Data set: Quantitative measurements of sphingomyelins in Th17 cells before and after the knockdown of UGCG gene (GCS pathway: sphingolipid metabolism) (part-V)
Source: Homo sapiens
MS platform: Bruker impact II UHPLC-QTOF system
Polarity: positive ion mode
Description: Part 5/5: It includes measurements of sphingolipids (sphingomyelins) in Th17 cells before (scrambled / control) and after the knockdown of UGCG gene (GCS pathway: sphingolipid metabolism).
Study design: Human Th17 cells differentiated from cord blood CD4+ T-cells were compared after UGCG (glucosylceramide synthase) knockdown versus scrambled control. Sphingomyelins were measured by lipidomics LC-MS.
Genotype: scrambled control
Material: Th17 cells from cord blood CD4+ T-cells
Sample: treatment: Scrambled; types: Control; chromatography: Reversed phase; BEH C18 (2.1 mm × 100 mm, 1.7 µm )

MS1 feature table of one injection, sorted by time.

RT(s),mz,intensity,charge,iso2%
380,596.568,3.3e3,1,-
380,818.598,2.4e3,1,-
380,402.282,1.9e3,-,-
380,916.503,1.5e3,-,-
380,961.525,1.4e3,-,-
380,858.533,1.1e3,-,-
380,658.506,1.1e3,-,-
380,581.557,6.0e3,1,-
380,551.382,2.9e3,1,-
380,535.408,2.0e3,-,-
380,619.513,1.9e3,-,-
380,805.610,1.3e3,-,-
381,357.299,3.3e3,2,-
381,821.580,1.9e3,-,-
381,537.521,1.6e3,-,-
381,811.524,1.2e3,-,-
381,757.617,5.8e3,1,23
381,793.525,4.1e3,1,60
381,714.534,2.5e3,-,-
381,865.573,1.9e3,1,-
381,836.457,1.6e3,1,-
381,618.626,1.2e3,-,-
381,687.453,1.1e3,-,-
382,782.505,1.0e4,1,-
382,794.606,6.2e3,1,-
382,804.486,2.7e3,1,-
382,870.391,1.2e3,-,-
382,529.457,1.1e3,-,-
382,806.471,8.9e3,1,52
382,775.532,7.8e3,-,-
382,814.475,4.7e3,1,51
382,725.552,3.2e3,-,-
382,903.530,3.2e3,1,42
382,909.537,2.8e3,1,-
382,865.481,2.4e3,1,-
382,411.396,1.2e3,-,-
382,927.492,1.0e3,-,-
383,874.532,8.0e3,1,61
383,550.625,7.1e3,1,-
383,688.523,5.7e3,1,-
